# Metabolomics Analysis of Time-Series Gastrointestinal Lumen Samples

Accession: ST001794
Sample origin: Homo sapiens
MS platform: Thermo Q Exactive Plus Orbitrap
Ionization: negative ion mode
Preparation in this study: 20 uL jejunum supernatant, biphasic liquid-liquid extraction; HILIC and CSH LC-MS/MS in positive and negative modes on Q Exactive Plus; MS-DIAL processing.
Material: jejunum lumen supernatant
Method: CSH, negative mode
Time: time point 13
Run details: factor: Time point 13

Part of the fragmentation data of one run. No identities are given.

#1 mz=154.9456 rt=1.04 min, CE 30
mz,intensity
154.946,100
127.967,1
84.108,1
81.114,1

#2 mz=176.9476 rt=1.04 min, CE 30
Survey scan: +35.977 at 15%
mz,intensity
176.948,16
158.937,9
156.941,100

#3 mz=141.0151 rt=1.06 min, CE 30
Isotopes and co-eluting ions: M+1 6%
mz,intensity
109.724,100
80.743,100

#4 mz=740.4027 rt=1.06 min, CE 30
mz,intensity
546.057,9
418.153,15
417.148,17
416.148,12
400.142,51
399.138,100
398.136,49
397.133,42
282.241,12
281.237,44
280.235,100
279.231,89
262.099,10
138.879,9
127.902,9
125.023,11
113.023,16
101.023,40
89.023,36
87.007,8
71.012,20
70.968,8

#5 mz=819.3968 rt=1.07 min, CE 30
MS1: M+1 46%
mz,intensity
699.354,7
439.088,4
437.126,5
419.116,5
415.144,4
397.132,26
361.235,4
350.205,3
318.392,4
279.231,22
277.037,5
271.808,3
203.100,4
200.829,4
160.797,3
141.015,100
101.023,6

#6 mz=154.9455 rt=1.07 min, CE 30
mz,intensity
155.033,1
154.946,100

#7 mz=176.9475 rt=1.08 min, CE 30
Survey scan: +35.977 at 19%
mz,intensity
176.947,19
158.937,8
156.941,100

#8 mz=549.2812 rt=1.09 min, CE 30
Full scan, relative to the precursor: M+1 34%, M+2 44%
mz,intensity
424.264,64
368.257,61
318.716,54
203.093,100

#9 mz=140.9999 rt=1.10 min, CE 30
mz,intensity
94.426,100

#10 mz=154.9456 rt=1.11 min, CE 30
mz,intensity
154.946,100
154.907,1

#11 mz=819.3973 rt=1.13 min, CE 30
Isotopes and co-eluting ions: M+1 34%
mz,intensity
713.141,7
588.775,8
437.127,14
415.141,9
397.132,27
361.234,8
279.231,29
141.015,100
109.939,7

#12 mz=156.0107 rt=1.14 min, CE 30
mz,intensity
156.011,100
92.049,49
79.979,2
78.972,1
